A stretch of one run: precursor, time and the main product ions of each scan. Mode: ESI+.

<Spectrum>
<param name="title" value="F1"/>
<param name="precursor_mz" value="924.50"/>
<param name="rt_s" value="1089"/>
<moz>560.3050 518.2964 544.3344 520.3118 561.3137 502.3261 504.3426 918.0063 522.3594 519.3051 545.3318 905.5193 503.3275 920.5012 521.3127 915.4966 902.0088 562.3053 480.3327 917.4421 501.2363 616.1796</moz>
<abundance>100 52 51 39 32 30 27 16 16 14 11 11 11 11 10 10 10 10 9 9 8 8</abundance>
</Spectrum>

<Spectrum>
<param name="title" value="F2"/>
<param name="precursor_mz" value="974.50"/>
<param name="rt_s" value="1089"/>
<moz>560.3123 544.3360 518.3024 520.3109 561.3159 522.3503 502.3232 504.3409 545.3387 959.6774 972.6414 562.3148 961.6927 480.3423 521.3128 519.3062 503.3275 950.5602 523.3454 505.3377 482.3632 960.6949</moz>
<abundance>100 62 53 39 34 29 28 23 22 16 14 13 12 12 11 11 9 8 8 8 7 7</abundance>
</Spectrum>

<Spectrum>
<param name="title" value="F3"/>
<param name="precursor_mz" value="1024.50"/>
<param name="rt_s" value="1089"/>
<moz>560.3124 544.3367 1001.6970 1003.7079 522.3552 561.3140 1002.6953 518.2971 520.3095 1004.7131 545.3434 562.3103 523.3616 519.3010 502.3264 521.3209 504.3448 1005.7466 1017.6884 480.3430 501.2408 1015.6417</moz>
<abundance>100 47 41 33 32 31 28 24 21 20 19 16 10 7 6 6 6 6 5 5 5 5</abundance>
</Spectrum>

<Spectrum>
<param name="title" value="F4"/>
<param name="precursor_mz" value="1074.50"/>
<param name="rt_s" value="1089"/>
<moz>560.3128 544.3370 1065.6757 561.3162 520.3107 1066.6984 518.3060 1067.7012 545.3383 562.3171 519.3026 1064.6421 504.3380 1068.7021 1062.6403 521.3143 502.3230 1055.6538 1058.6544 1054.6738 1060.6613 1056.6871</moz>
<abundance>100 34 30 29 21 20 19 13 12 12 8 8 7 6 6 6 5 4 4 4 4 4</abundance>
</Spectrum>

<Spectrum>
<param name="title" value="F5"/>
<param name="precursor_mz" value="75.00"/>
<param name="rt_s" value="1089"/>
<moz>59.0489 69.0443 53.0024 60.0521 61.0334 72.0806 53.9988 60.0799 70.0638</moz>
<abundance>100 17 13 10 9 5 5 4 4</abundance>
</Spectrum>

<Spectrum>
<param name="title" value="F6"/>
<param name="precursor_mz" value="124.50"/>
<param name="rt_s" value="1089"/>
<moz>118.0853 58.0648 59.0490 59.0729 65.0391 107.0828 119.0867 73.0649 72.0804 121.0295 122.0948 121.0875 93.0594 91.0531 108.0811 106.0700 77.0375 79.0549 61.0338 51.0202 55.0544 117.0730</moz>
<abundance>100 63 40 25 23 20 19 18 17 14 13 13 12 10 10 9 9 8 7 6 6 6</abundance>
</Spectrum>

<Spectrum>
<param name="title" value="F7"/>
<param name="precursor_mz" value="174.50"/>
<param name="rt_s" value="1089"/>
<moz>158.1524 149.0211 135.0421 135.0951 163.0365 152.0636 158.0943 129.0675 93.0603 133.0639 88.0204 105.0690 79.0538 163.1228 151.1129 112.8929 171.1435 117.0625 145.0730 77.0376 170.0940 139.1060</moz>
<abundance>100 45 42 23 21 21 20 18 17 17 16 16 15 15 15 15 14 14 14 13 12 12</abundance>
</Spectrum>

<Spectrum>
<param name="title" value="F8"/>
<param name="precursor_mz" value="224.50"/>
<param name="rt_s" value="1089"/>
<moz>205.1584 149.0225 159.0645 220.1824 91.0541 204.1385 165.0538 93.0699 206.1589 57.0694 222.1138 79.0543 177.0562 188.1073 105.0694 129.0710 219.1730 77.0395 203.1405 147.1155 217.1060 150.0296</moz>
<abundance>100 98 40 39 31 29 28 26 23 23 22 22 22 19 19 19 19 18 18 18 17 17</abundance>
</Spectrum>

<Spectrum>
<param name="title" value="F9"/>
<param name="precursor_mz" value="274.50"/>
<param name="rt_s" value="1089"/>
<moz>149.0245 150.0269 270.3137 205.0864 256.3006 253.2160 254.2314 221.1223 133.0955 57.0702 105.0705</moz>
<abundance>100 14 11 11 9 6 4 4 3 3 3</abundance>
</Spectrum>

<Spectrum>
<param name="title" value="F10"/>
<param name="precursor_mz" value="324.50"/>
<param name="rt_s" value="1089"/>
<moz>316.2801 147.0798 304.2980 255.2286 106.0840 305.3008 317.2830 88.0728 151.0970 279.2255 269.1321 318.2927 319.2882 317.1146 315.2711 307.1823 212.2353 285.1927 241.1160 91.0532 197.9214 119.0852</moz>
<abundance>100 92 70 37 36 27 21 21 18 18 16 16 16 14 14 14 14 13 13 12 12 12</abundance>
</Spectrum>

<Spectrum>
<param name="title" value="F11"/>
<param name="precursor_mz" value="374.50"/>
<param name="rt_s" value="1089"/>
<moz>149.0217 354.2400 371.1034 363.3127 355.1169 219.1024 147.0779 367.1786 359.3006 355.0670 355.2776 112.8936 354.3383 357.2921 119.0479 337.3102 371.2593 322.2484 372.3364 366.2987 361.1715 149.0897</moz>
<abundance>100 31 31 28 27 22 21 20 20 18 18 18 17 16 16 16 15 15 15 14 14 14</abundance>
</Spectrum>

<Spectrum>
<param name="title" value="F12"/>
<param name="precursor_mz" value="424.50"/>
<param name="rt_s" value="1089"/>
<moz>395.2955 319.2827 413.3034 266.2831 396.2954 401.3213 411.3202 410.3045 357.2388 367.2996 177.1242 284.2935 414.3130 377.2799 421.3047 391.2834 407.2821 420.2919 389.2728 269.1902 397.2971 133.0939</moz>
<abundance>100 65 64 35 31 30 28 25 23 21 19 18 18 18 16 16 16 15 14 14 14 14</abundance>
</Spectrum>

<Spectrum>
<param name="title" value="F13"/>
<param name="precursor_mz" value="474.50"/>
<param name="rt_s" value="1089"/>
<moz>184.0744 104.1072 240.1008 125.0003 181.0275 363.3134 447.3502 401.2691 339.2907 429.3408 86.0966 166.0642 437.3299 462.3078 455.3369 341.0163 185.0775 445.1248 463.3195 293.2486 273.2608 105.1113</moz>
<abundance>100 96 45 43 41 34 32 28 27 25 25 25 19 17 14 12 11 11 11 10 10 10</abundance>
</Spectrum>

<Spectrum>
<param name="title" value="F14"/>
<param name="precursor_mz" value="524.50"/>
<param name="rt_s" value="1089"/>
<moz>522.3541 184.0730 504.3452 518.3004 104.1063 520.3166 505.3499 521.3263 185.0764 485.2661 339.2915 519.3069 502.3291 445.2732 125.0003 510.3576 86.0963 506.3530 459.2296 519.1750 461.2393 258.1104</moz>
<abundance>100 56 52 24 23 21 16 15 14 12 9 8 7 6 5 4 4 4 4 4 4 4</abundance>
</Spectrum>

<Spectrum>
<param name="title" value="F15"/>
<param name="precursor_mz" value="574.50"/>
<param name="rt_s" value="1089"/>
<moz>560.3115 561.3157 501.2405 562.3146 502.2439 104.1068 563.3188 522.3550 503.2381 559.2911 227.2007</moz>
<abundance>100 54 45 27 19 16 10 8 7 4 4</abundance>
</Spectrum>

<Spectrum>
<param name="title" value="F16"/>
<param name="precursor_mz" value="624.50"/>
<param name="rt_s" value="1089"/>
<moz>560.3117 616.1777 610.1823 621.3600 544.3336 617.1758 561.3112 355.0683 611.1921 612.1855 616.4598 617.4645 227.1992 501.2464 607.3571 622.3685 600.4255 615.4365 356.0714 614.1880 613.1791 619.4824</moz>
<abundance>100 93 56 50 45 43 38 35 31 30 25 23 22 19 17 16 16 16 15 15 15 14</abundance>
</Spectrum>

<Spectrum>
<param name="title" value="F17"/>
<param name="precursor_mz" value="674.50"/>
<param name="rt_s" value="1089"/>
<moz>665.3840 660.4907 560.3073 616.1824 666.3910 617.1819 671.4573 661.4857 654.1427 662.4573 520.3138 227.2015 429.0893 672.4692 655.3212 561.3126 518.2969 664.4279 667.3817 651.4081 661.4037 638.1613</moz>
<abundance>100 92 64 63 42 34 33 31 24 24 21 19 19 19 18 17 15 15 14 13 13 13</abundance>
</Spectrum>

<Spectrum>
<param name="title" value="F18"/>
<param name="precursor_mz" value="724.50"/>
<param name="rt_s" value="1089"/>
<moz>709.4083 560.3119 704.5170 710.4105 184.0746 518.3048 561.3151 715.4834 520.3129 711.4165 705.5227 716.5046 701.1325 704.2230 562.2994 718.5464 501.2534 702.2220 717.5487 227.2000 133.0884 721.2003</moz>
<abundance>100 81 61 41 30 24 23 20 20 18 15 14 12 12 12 11 11 11 10 10 10 10</abundance>
</Spectrum>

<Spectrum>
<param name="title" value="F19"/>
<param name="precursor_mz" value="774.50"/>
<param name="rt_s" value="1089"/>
<moz>758.5734 759.5775 184.0740 760.5863 560.3150 753.4433 761.5879 754.4493 770.5189 758.2229 518.3039 561.3156 185.0760 737.4636 769.4911 762.5995 759.2308</moz>
<abundance>100 50 47 34 15 14 13 8 7 5 5 5 5 4 4 3 3</abundance>
</Spectrum>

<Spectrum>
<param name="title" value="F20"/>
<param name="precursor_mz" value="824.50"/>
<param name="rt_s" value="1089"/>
<moz>560.3127 820.5475 808.5800 810.5951 518.3044 544.3387 806.5646 822.5264 184.0747 561.3082 520.3096 821.5569 809.5951 805.5377 519.3073 504.3445 807.5702 813.6000 811.6013 812.5740 804.5521 800.5341</moz>
<abundance>100 78 54 53 51 48 47 45 40 36 36 33 28 23 20 19 18 17 17 17 16 16</abundance>
</Spectrum>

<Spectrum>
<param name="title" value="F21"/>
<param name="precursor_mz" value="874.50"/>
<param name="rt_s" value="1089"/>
<moz>560.3081 544.3334 561.3150 518.2943 520.3099 562.3205 545.3342 854.5068 853.4418 501.2357 502.3250 504.3375 856.5275 798.5150 519.3199 864.6159 852.5334 863.4141 519.1804 865.5825 543.2178 859.4030</moz>
<abundance>100 40 30 25 25 12 11 11 10 10 9 8 8 8 6 6 6 6 5 5 5 5</abundance>
</Spectrum>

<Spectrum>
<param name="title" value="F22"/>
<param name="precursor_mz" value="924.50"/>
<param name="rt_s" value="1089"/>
<moz>560.3126 544.3370 518.3019 520.3083 502.3292 561.3223 504.3462 562.3159 905.5304 906.5249 480.3410 519.2978 616.1849 519.1833 911.4891 545.3403 922.0075 543.2120 475.1611 922.6125 908.2243 915.9795</moz>
<abundance>100 52 48 37 29 26 18 17 16 15 14 13 11 11 10 9 9 8 8 7 7 7</abundance>
</Spectrum>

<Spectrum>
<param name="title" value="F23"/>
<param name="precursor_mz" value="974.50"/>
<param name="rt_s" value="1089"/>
<moz>560.3162 544.3411 518.3022 502.3288 520.3121 561.3168 504.3431 522.3532 972.6424 545.3411 961.6871 480.3477 562.3195 519.3075 950.5563 519.1874 959.6935 521.3219 503.3384 968.6382 505.3484 501.2451</moz>
<abundance>100 72 69 43 40 36 25 24 19 19 18 17 16 15 12 12 11 11 11 11 9 9</abundance>
</Spectrum>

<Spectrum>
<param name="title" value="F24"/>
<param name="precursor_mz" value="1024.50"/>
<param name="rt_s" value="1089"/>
<moz>560.3134 544.3402 1001.6964 561.3192 1003.7147 1002.6869 520.3146 522.3610 518.3018 545.3438 562.3099 1004.7049 1000.6675 523.3635 502.3276 504.3397 519.3038 1012.6462 521.3232 1018.6801 1022.6594 482.3544</moz>
<abundance>100 57 40 36 32 31 28 27 23 20 19 15 12 9 7 7 7 6 6 6 6 5</abundance>
</Spectrum>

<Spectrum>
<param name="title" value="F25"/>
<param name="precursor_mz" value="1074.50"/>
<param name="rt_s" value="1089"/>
<moz>560.3104 1065.6772 561.3138 544.3374 1066.6875 520.3107 518.2999 562.3072 545.3349 502.3261 1067.7075 1064.5487 1056.6208 1068.6812 504.3456 1057.6893 1064.6597 1054.8893 1070.6616 1060.6843 1059.6600 1061.6055</moz>
<abundance>100 40 31 31 22 21 20 14 12 9 9 8 8 8 7 7 6 6 6 6 6 6</abundance>
</Spectrum>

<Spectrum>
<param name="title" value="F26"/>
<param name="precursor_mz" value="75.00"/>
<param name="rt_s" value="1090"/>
<moz>59.0495 69.0443 61.0312 70.0629 53.0036 60.0496 53.0380 60.0810 72.0815 58.8802 55.0536</moz>
<abundance>100 24 12 10 9 8 7 6 5 4 4</abundance>
</Spectrum>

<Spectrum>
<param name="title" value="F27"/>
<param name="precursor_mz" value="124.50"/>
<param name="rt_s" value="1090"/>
<moz>118.0843 58.0648 59.0485 65.0380 117.0703 73.0627 59.0708 121.0254 93.0503 91.0531 109.0785 108.0751 122.0962 119.0896 79.0526 81.0674 55.0528 77.0373 114.0903 106.0633 57.0696 84.0797</moz>
<abundance>100 71 38 18 15 15 13 13 12 11 11 11 10 10 10 8 8 8 8 8 8 8</abundance>
</Spectrum>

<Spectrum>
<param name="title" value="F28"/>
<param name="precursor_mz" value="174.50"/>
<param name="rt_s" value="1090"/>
<moz>158.1532 149.0225 135.0439 161.0987 105.0670 121.0712 163.0394 117.0586 130.0646 128.0623 73.0637 121.0245 145.0683 151.0984 93.0642 135.0983 170.0993 152.0614 163.1144 115.0546 133.0646 79.0526</moz>
<abundance>100 95 58 39 28 27 27 27 27 25 24 24 24 23 23 23 23 22 22 22 22 22</abundance>
</Spectrum>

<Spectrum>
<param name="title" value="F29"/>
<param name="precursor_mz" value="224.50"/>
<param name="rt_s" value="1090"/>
<moz>149.0226 205.1572 204.1367 91.0560 159.0660 220.1781 206.1797 219.1816 173.0767 217.1095 177.0548 165.0539 166.0558 222.1090 93.0696 188.1056 203.1372 129.0653 155.0685 161.0955 209.1504 208.1592</moz>
<abundance>100 82 70 46 45 44 37 33 32 28 26 26 26 26 25 25 24 23 22 22 22 21</abundance>
</Spectrum>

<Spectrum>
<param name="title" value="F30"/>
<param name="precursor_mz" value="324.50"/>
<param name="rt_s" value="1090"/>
<moz>316.2830 304.2996 147.0792 106.0846 255.2274 317.2819 212.2351 305.3026 317.1164 314.3332 88.0739 279.2259 293.1985 315.1760 119.0852 318.3047 91.0521 221.1549 319.2236 301.1414 131.0820 309.1810</moz>
<abundance>100 90 89 44 33 29 23 21 20 19 18 17 17 17 15 15 15 15 14 14 13 13</abundance>
</Spectrum>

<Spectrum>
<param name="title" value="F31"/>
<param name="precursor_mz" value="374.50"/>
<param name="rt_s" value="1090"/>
<moz>149.0208 354.2381 219.0977 363.3097 355.0595 352.2597 354.3197 371.1063 147.0757 331.2503 303.2300 363.2447 353.2607 315.2303 356.2415 321.2409 372.1949 369.1690 319.2911 339.2439 341.0937 371.2646</moz>
<abundance>100 70 65 61 50 47 43 43 40 35 35 33 31 31 31 31 31 30 29 28 28 28</abundance>
</Spectrum>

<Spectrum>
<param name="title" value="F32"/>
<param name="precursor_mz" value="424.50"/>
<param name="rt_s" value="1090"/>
<moz>395.2940 413.3045 319.2836 266.2851 410.2982 377.2849 411.3165 367.3005 396.2973 391.2867 420.2958 414.3071 401.2689 415.2912 336.3102 357.2393 412.3304 177.1264 409.2984 407.3027 277.2093 151.0968</moz>
<abundance>100 68 47 38 33 28 26 25 24 22 22 21 19 18 18 18 17 16 16 16 15 15</abundance>
</Spectrum>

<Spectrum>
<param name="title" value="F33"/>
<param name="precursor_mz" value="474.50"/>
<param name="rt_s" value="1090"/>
<moz>184.0721 104.1065 240.0997 124.9986 363.3100 181.0255 401.2690 447.3459 339.2884 429.3357 166.0610 86.0956 437.3249 462.3007 273.2567 380.3373 465.3512 293.2449 364.3112 455.3380 445.1227 185.0760</moz>
<abundance>100 89 45 42 39 35 33 30 28 27 24 23 22 17 14 14 14 13 11 10 10 9</abundance>
</Spectrum>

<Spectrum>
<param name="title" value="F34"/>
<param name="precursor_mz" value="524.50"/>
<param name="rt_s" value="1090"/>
<moz>522.3531 184.0716 504.3438 518.3019 104.1047 520.3172 505.3474 521.3289 485.2625 185.0749 339.2871 519.3060 502.3224 519.1788 445.2678 510.3533 124.9983 86.0950 459.2272 461.2419 506.3531 258.1089</moz>
<abundance>100 50 49 24 23 19 16 14 12 11 9 8 6 6 5 5 5 4 4 4 4 4</abundance>
</Spectrum>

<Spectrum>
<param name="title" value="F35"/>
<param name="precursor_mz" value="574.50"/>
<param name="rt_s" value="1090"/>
<moz>561.3126 560.3073 501.2336 562.3093 502.2392 104.1054 563.3146 522.3481 503.2332</moz>
<abundance>100 69 28 24 12 10 8 5 5</abundance>
</Spectrum>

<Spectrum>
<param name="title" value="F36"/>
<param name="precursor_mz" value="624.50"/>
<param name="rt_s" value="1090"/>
<moz>560.3110 616.1741 610.1865 616.4534 621.3558 611.1807 617.1737 355.0701 612.1841 544.3344 561.3108 227.1993 617.4568 605.3776 607.3757 622.3652 600.4345 618.2721 562.3021 518.2951 356.0672 601.4498</moz>
<abundance>100 97 82 67 64 51 50 45 43 36 36 28 25 24 21 21 21 20 19 18 18 17</abundance>
</Spectrum>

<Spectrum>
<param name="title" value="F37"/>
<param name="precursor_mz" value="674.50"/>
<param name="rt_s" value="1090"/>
<moz>660.4819 665.3849 560.3122 616.1737 666.3940 617.1829 667.3925 662.4485 661.4969 671.4586 518.2941 520.3155 543.2077 672.3235 227.2009 429.0905 519.3021 561.3107 660.3416 654.1322 663.4174 643.4677</moz>
<abundance>100 92 66 57 49 39 39 30 28 26 23 23 19 17 17 17 17 16 16 16 15 15</abundance>
</Spectrum>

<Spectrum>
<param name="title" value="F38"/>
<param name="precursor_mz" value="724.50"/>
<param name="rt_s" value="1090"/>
<moz>709.4146 710.4146 560.3159 704.5199 184.0717 711.4240 561.3165 715.4801 518.3107 705.5083 227.1990 716.4738 724.4896 701.3683 707.3895 702.1308 543.2081 712.3861 708.4147 520.3253 655.1987 722.5020</moz>
<abundance>100 50 49 36 26 23 18 18 17 15 14 14 12 11 11 9 9 9 9 9 8 8</abundance>
</Spectrum>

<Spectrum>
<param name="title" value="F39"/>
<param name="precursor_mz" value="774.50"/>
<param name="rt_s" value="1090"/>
<moz>758.5693 759.5698 184.0723 760.5812 753.4386 560.3076 761.5856 760.2142 759.2188 754.4479 737.4572 758.2228 518.2993 762.5928 757.4506</moz>
<abundance>100 48 40 28 16 14 12 5 4 4 4 4 4 3 3</abundance>
</Spectrum>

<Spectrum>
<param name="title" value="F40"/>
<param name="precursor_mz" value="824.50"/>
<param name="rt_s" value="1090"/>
<moz>560.3073 820.5428 518.2932 806.5630 544.3343 810.6016 184.0713 808.5775 520.3126 811.5999 821.5492 561.3112 522.3574 822.5327 807.5735 804.5355 761.4622 809.5943 519.3090 562.3066 504.3432 545.3400</moz>
<abundance>100 60 56 48 40 40 37 36 30 29 26 26 25 23 21 18 17 16 16 15 15 15</abundance>
</Spectrum>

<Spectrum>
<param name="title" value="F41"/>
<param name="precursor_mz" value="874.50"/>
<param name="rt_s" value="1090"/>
<moz>560.3102 561.3146 544.3373 518.2980 520.3109 864.5874 562.3073 852.4551 545.3412 519.3143 869.4462 504.3397 502.3159 796.5109 865.5923 854.4907 501.2359 563.3154 480.3336 870.4990 863.3558 543.2125</moz>
<abundance>100 34 29 27 23 12 11 10 9 9 8 8 8 7 7 7 7 6 6 6 6 6</abundance>
</Spectrum>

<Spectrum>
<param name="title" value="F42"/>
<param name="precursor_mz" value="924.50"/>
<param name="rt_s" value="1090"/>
<moz>560.3094 518.2931 544.3331 905.5200 520.3146 502.3233 561.3139 504.3408 906.5284 545.3398 519.2991 920.4004 480.3441 907.5426 562.3124 917.9973 519.1702 917.0170 922.0137 908.6365 503.3292 616.1812</moz>
<abundance>100 72 45 39 38 33 27 25 17 14 13 12 12 12 11 11 11 11 11 11 11 10</abundance>
</Spectrum>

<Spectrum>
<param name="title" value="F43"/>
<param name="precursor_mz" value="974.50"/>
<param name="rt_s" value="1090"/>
<moz>560.3149 544.3383 518.3019 520.3167 502.3289 504.3452 561.3162 522.3447 519.3035 545.3450 480.3462 562.3105 958.5502 972.6482 519.1763 961.6895 959.6669 503.3340 951.5709 521.3202 501.2424 960.6997</moz>
<abundance>100 75 66 43 43 32 32 30 24 20 20 20 17 16 14 14 14 12 12 11 10 10</abundance>
</Spectrum>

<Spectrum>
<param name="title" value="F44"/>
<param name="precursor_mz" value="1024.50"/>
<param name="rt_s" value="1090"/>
<moz>560.3096 544.3377 1001.6910 1002.6949 1003.6980 522.3582 561.3147 518.2981 520.3171 1004.7053 545.3367 562.3085 502.3271 504.3421 521.3242 480.3381 519.2990 523.3562 1018.6740 1014.6423 1020.6482 519.1761</moz>
<abundance>100 58 46 38 37 32 28 25 21 17 15 14 8 8 8 7 6 6 6 6 6 5</abundance>
</Spectrum>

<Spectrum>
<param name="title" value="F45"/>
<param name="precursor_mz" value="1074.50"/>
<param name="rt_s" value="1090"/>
<moz>560.3124 544.3384 561.3129 1065.6818 1066.6851 518.3013 520.3120 545.3382 562.3143 1068.7004 1069.6790 519.3029 1067.7216 1064.5845 522.3572 1052.6993 1054.6710 1053.5996 502.3286 1069.5768 534.2999 1065.7990</moz>
<abundance>100 38 34 28 26 19 16 15 13 11 10 10 9 9 8 8 7 7 7 6 6 6</abundance>
</Spectrum>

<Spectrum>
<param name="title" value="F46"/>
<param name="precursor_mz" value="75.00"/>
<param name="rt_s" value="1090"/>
<moz>59.0501 69.0443 53.0021 61.0284 70.0643 60.0517 56.0490 73.0769 60.0826 55.0551</moz>
<abundance>100 27 22 14 8 8 5 5 4 4</abundance>
</Spectrum>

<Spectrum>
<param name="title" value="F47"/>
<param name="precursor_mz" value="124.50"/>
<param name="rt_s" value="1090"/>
<moz>118.0872 59.0490 58.0655 59.0720 65.0381 121.0307 108.0785 117.0701 72.0809 115.0584 73.0661 70.0645 77.0376 93.0569 91.0561 67.0555 106.0677 119.0839 121.0893 109.0100 107.0770 55.0545</moz>
<abundance>100 55 30 30 23 18 17 15 14 12 12 12 11 10 10 10 9 9 8 8 8 7</abundance>
</Spectrum>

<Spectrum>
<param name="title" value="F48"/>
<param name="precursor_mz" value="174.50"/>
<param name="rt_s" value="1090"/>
<moz>158.1530 149.0217 135.0432 152.1405 170.0952 158.1003 105.0699 153.0628 163.1238 163.0387 91.0549 143.0769 161.0984 156.0432 59.0504 121.0786 77.0396 117.0644 107.0496 102.0913 73.0654 151.1045</moz>
<abundance>100 43 37 25 25 20 19 18 18 17 17 17 17 15 14 14 14 13 13 13 12 12</abundance>
</Spectrum>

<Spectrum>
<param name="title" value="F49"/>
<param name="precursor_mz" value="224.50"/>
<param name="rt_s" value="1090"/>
<moz>149.0226 204.1381 205.1599 159.0651 222.1115 165.0533 219.1744 217.1104 220.1794 207.1613 140.9998 91.0528 57.0699 177.0566 213.1509 155.0683 73.0655 188.1051 93.0703 77.0389 217.1616 173.0817</moz>
<abundance>100 59 48 24 24 22 22 21 21 20 17 17 17 16 15 15 14 13 13 12 12 12</abundance>
</Spectrum>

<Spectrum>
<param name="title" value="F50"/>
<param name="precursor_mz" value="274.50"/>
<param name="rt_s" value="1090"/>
<moz>149.0230 150.0245 256.2973 270.3086 205.0849 253.2146 121.0286 201.0454</moz>
<abundance>100 12 10 10 6 6 5 3</abundance>
</Spectrum>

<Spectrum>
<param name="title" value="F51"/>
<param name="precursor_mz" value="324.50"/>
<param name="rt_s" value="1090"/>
<moz>147.0786 316.2810 304.2955 255.2296 106.0838 305.2982 303.2311 317.2888 321.2464 91.0525 306.2119 88.0743 269.1886 318.2990 319.2901 197.9261 221.1483 133.0892 281.2390 314.3376 311.1150 241.1201</moz>
<abundance>100 96 88 49 40 29 24 24 22 20 20 18 18 18 17 17 16 15 14 14 13 13</abundance>
</Spectrum>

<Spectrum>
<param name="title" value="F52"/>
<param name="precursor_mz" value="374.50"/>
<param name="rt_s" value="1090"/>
<moz>149.0221 219.1028 354.2383 363.3063 371.1071 147.0797 364.3042 355.1317 133.0961 321.2390 119.0489 372.3445 367.2793 335.2807 303.2329 371.2302 195.1208 353.2581 337.2583 336.3294 354.3292 129.0556</moz>
<abundance>100 70 66 57 54 37 30 29 28 28 28 28 28 27 27 26 26 25 24 24 22 21</abundance>
</Spectrum>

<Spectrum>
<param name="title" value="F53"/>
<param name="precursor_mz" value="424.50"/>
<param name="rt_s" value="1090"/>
<moz>395.2923 319.2848 266.2825 413.3043 410.2975 357.2387 373.2781 389.2688 420.2884 411.3155 391.2839 320.2825 409.2201 185.1161 177.1257 284.2932 383.2885 419.3136 409.2944 367.2974 401.3043 377.2864</moz>
<abundance>100 82 64 53 47 36 36 29 26 25 25 25 25 23 22 21 21 21 20 20 19 19</abundance>
</Spectrum>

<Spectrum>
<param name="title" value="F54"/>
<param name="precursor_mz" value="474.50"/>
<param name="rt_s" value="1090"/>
<moz>184.0718 104.1062 363.3103 401.2686 240.0994 181.0259 124.9986 447.3478 429.3357 339.2906 437.3229 166.0612 86.0956 273.2582 149.1326 462.2991 465.3537 419.3160 463.3232 402.2655 380.3401 455.3365</moz>
<abundance>100 94 54 52 44 42 41 38 36 31 26 26 23 23 19 17 16 14 13 13 13 13</abundance>
</Spectrum>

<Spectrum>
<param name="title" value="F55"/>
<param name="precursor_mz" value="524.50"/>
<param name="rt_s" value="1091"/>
<moz>522.3503 184.0708 504.3421 518.2989 104.1048 520.3151 505.3455 521.3247 185.0739 485.2625 339.2887 519.3040 519.1752 502.3217 445.2686 124.9980 510.3510 506.3481 86.0946 459.2297 258.1088 461.2390</moz>
<abundance>100 49 47 21 20 17 17 14 13 12 9 8 7 6 5 5 5 4 4 4 4 4</abundance>
</Spectrum>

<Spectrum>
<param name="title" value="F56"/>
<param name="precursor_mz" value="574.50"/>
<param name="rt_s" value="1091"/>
<moz>560.3084 561.3134 501.2384 562.3105 104.1046 502.2396 563.3165 503.2379 559.2905 522.3507 227.1995</moz>
<abundance>100 63 47 33 15 14 11 9 5 4 4</abundance>
</Spectrum>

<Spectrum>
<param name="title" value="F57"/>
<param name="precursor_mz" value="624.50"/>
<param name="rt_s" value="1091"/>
<moz>560.3071 616.1727 616.4518 621.3571 610.1765 617.1660 355.0656 611.1736 612.1791 544.3355 227.1996 622.3693 356.0679 561.3079 617.4662 600.4226 619.4803 599.4333 583.4065 618.2655 605.3571 607.3459</moz>
<abundance>100 98 75 68 65 48 45 43 39 35 32 24 21 21 20 20 18 17 16 16 16 16</abundance>
</Spectrum>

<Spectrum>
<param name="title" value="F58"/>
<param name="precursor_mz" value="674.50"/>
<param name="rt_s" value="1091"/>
<moz>660.4946 665.3880 616.1757 560.3102 661.4883 666.3893 671.4653 667.3907 617.1801 518.2958 543.2164 672.4587 429.0889 657.3580 656.3357 654.1312 227.2026 341.0196 655.3219 520.3173 561.3198 643.4617</moz>
<abundance>100 84 50 48 43 29 29 28 24 23 20 18 15 15 15 14 14 13 13 13 13 13</abundance>
</Spectrum>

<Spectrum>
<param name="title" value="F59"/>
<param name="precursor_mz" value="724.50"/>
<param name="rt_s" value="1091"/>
<moz>709.4047 560.3086 704.5073 710.4205 184.0717 715.4812 705.5242 706.3252 518.2977 711.4198 716.4848 227.1976 561.3197 701.3955 562.3140 520.3124 712.4094 706.5291 655.1351 722.3951 702.2765 717.4760</moz>
<abundance>100 57 52 39 33 25 24 22 19 17 16 15 15 15 15 13 13 12 12 11 10 10</abundance>
</Spectrum>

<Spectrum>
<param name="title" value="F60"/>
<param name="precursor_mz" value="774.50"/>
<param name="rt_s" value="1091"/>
<moz>758.5671 759.5724 184.0723 760.5759 753.4388 560.3065 761.5868 737.4426 755.4498 754.4373 762.5816 185.0755 769.4852 766.5595</moz>
<abundance>100 54 45 29 14 12 10 7 4 4 4 3 3 3</abundance>
</Spectrum>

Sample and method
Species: Homo sapiens
MS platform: TripleTOF 5600+
Clinical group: NASH without carcinoma
Material: serum
Method: SWATH positive mode
Study: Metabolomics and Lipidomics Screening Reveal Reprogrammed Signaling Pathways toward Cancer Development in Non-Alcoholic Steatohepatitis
